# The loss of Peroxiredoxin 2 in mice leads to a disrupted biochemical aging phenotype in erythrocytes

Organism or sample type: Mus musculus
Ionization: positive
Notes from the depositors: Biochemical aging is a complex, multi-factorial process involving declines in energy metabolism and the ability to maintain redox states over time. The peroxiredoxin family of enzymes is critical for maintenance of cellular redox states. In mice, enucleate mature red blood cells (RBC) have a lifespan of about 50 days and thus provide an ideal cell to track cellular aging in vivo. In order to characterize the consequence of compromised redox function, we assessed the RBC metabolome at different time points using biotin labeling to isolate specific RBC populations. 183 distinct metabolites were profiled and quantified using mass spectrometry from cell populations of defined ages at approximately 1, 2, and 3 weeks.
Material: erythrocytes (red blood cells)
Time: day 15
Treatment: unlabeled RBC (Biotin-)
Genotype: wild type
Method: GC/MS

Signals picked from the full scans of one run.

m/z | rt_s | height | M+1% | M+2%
340.5 | 1071 | 1.3e5 | - | -
96.8 | 1071 | 1.2e5 | - | -
118.7 | 1071 | 8.4e4 | - | -
280.0 | 1071 | 9.7e4 | - | -
146.3 | 1072 | 1.5e5 | - | -
134.7 | 1072 | 6.6e4 | - | -
204.2 | 1072 | 6.0e4 | - | -
176.5 | 1072 | 6.9e4 | - | -
280.4 | 1072 | 1.2e5 | - | -
430.2 | 1073 | 9.1e4 | - | -
220.2 | 1073 | 6.0e4 | - | -
206.0 | 1073 | 2.3e5 | - | -
203.2 | 1073 | 1.1e5 | - | -
279.6 | 1073 | 7.7e4 | - | -
95.2 | 1073 | 7.6e4 | - | -
340.6 | 1073 | 1.5e5 | - | -
103.0 | 1073 | 8.4e4 | - | -
132.3 | 1073 | 8.0e4 | - | -
326.0 | 1073 | 7.5e4 | - | -
55.2 | 1074 | 6.6e4 | - | -
268.3 | 1074 | 6.4e4 | - | -
355.3 | 1074 | 1.5e5 | - | -
192.2 | 1074 | 1.2e5 | - | -
356.2 | 1074 | 8.5e4 | - | -
145.4 | 1074 | 6.4e4 | - | -
205.2 | 1075 | 2.2e5 | - | -
222.2 | 1075 | 6.5e4 | - | -
325.4 | 1075 | 1.0e5 | - | -
210.1 | 1075 | 7.6e4 | - | -
177.2 | 1075 | 6.5e4 | - | -
265.1 | 1075 | 1.5e5 | - | -
55.1 | 1075 | 6.7e4 | - | -
239.1 | 1075 | 6.6e4 | - | -
416.3 | 1075 | 6.4e4 | 43 | -
131.1 | 1076 | 6.6e4 | - | -
205.8 | 1076 | 1.9e5 | - | -
204.9 | 1076 | 1.1e5 | - | -
279.8 | 1076 | 6.3e4 | - | -
190.5 | 1076 | 1.3e5 | - | -
72.2 | 1077 | 1.7e5 | - | -
342.8 | 1077 | 9.7e4 | - | -
326.1 | 1077 | 7.8e4 | - | -
194.2 | 1077 | 6.0e4 | - | -
280.5 | 1077 | 1.7e5 | - | -
339.7 | 1078 | 7.6e4 | - | -
96.3 | 1078 | 1.3e5 | - | -
133.3 | 1078 | 1.4e5 | - | -
95.4 | 1078 | 1.0e5 | - | -
195.2 | 1078 | 7.8e4 | - | -
220.3 | 1078 | 6.1e4 | - | -
161.0 | 1079 | 6.7e4 | - | -
267.1 | 1079 | 2.1e5 | - | -
250.3 | 1079 | 7.9e4 | - | -
190.1 | 1079 | 6.2e4 | - | -
102.9 | 1079 | 9.1e4 | - | -
401.1 | 1079 | 7.2e4 | - | -
71.2 | 1080 | 8.3e4 | - | -
357.2 | 1080 | 6.1e4 | - | -
93.3 | 1081 | 6.2e4 | - | -
195.1 | 1082 | 6.8e4 | - | -
